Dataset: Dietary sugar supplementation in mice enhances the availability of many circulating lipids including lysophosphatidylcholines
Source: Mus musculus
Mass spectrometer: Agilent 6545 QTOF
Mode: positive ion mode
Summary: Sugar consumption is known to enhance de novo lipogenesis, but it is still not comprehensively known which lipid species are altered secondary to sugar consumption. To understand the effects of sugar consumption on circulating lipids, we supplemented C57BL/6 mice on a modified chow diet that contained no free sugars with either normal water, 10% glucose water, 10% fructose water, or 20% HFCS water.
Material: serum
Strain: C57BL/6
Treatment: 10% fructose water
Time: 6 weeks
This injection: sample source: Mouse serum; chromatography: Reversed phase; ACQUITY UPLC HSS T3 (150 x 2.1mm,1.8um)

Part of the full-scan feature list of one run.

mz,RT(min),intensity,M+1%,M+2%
794.6,17.14,2.8e4,42,-
731.6,17.14,5.2e3,46,12
385.3,17.15,3.1e3,29,-
924.6,17.19,2.9e3,59,-
734.6,17.20,2.2e4,38,9
724.5,17.21,3.9e3,49,14
860.6,17.21,3.3e3,58,20
761.6,17.24,7.3e3,-,-
794.6,17.27,3.0e3,-,-
811.6,17.29,2.5e3,-,-
761.6,17.30,1.8e5,-,-
867.5,17.33,3.1e3,-,-
782.6,17.36,9.4e4,38,-
850.6,17.36,6.4e3,43,12
783.1,17.36,4.7e3,20,-
798.5,17.36,4.5e3,14,18
1542.1,17.36,2.7e3,116,-
760.6,17.37,7.7e5,44,9
1520.2,17.37,3.6e3,108,-
832.6,17.39,9.6e3,-,-
807.6,17.43,2.7e3,-,-
808.1,17.43,2.7e3,21,-
1570.2,17.45,4.4e3,87,-
900.6,17.45,2.6e3,54,23
848.6,17.45,2.9e3,-,-
833.1,17.46,2.6e3,25,-
832.6,17.47,7.1e4,40,-
848.6,17.47,2.8e3,51,-
810.6,17.48,1.1e6,47,12
1620.2,17.48,7.6e3,98,-
788.6,17.49,6.6e3,-,-
1482.9,17.53,6.8e3,81,-
445.4,17.54,3.7e3,35,-
836.6,17.55,1.7e4,42,11
1504.9,17.55,3.6e3,82,-
788.6,17.59,2.2e4,-,-
786.6,17.60,3.3e5,-,-
788.6,17.62,5.8e4,-,-
750.6,17.65,3.2e3,44,-
728.6,17.65,3.0e3,49,10
786.6,17.67,8.0e5,43,11
1572.2,17.67,3.6e3,97,-
809.1,17.68,4.3e3,26,-
808.6,17.69,8.7e4,41,-
824.6,17.69,3.6e3,49,-
877.6,17.70,2.6e3,31,-
893.6,17.72,2.8e3,-,-
876.6,17.73,5.3e3,-,-
768.6,17.78,3.4e3,51,16
605.3,17.85,8.3e4,29,4
814.6,17.97,6.9e3,-,-
835.6,17.98,6.3e3,64,28
834.6,18.00,1.4e4,-,-
812.6,18.01,7.6e4,42,-
764.6,18.01,2.6e3,49,15
360.4,18.04,3.4e3,32,-
369.4,18.04,2.7e3,29,-
776.6,18.05,1.2e4,47,-
798.5,18.06,4.2e3,51,-
650.6,18.06,2.9e3,49,14
776.6,18.10,8.2e3,-,-
778.6,18.23,6.6e3,49,14
800.6,18.25,2.9e3,53,-
759.6,18.29,2.5e3,-,-
537.5,18.33,4.4e3,40,-
624.6,18.35,7.7e3,40,10
638.7,18.35,3.2e3,51,-
537.5,18.36,5.1e3,-,-
559.5,18.36,3.1e3,35,-
752.6,18.39,4.6e3,48,-
788.6,18.54,6.2e4,-,-
810.6,18.57,1.4e4,30,16
811.6,18.57,5.9e3,37,10
529.5,18.57,3.0e3,39,-
754.6,18.57,3.0e3,46,14
788.6,18.57,7.2e4,39,9
374.4,18.66,2.8e3,39,-
766.6,18.76,4.1e3,-,-
753.6,18.77,3.1e3,-,-
736.5,18.83,7.4e3,-,-
750.6,18.84,7.8e5,48,12
764.6,18.84,4.5e5,55,11
663.5,18.84,2.3e5,39,6
778.6,18.84,3.5e4,46,11
707.5,18.84,9.5e3,-,-
680.5,18.85,5.0e4,39,8
1347.9,18.85,1.2e4,89,-
1342.9,18.85,9.4e3,100,-
737.5,18.86,4.0e3,10,-
708.5,18.86,4.0e3,-,-
685.4,18.87,4.4e4,39,9
701.4,18.87,3.8e3,47,20
369.4,18.96,3.4e3,-,-
559.4,18.97,4.0e3,37,-
554.5,18.98,2.9e3,42,-
615.5,19.04,2.8e3,38,-
636.6,19.15,3.1e3,44,-
804.6,19.15,3.0e3,52,-
512.4,19.15,8.8e3,32,7
641.5,19.15,7.2e3,39,9
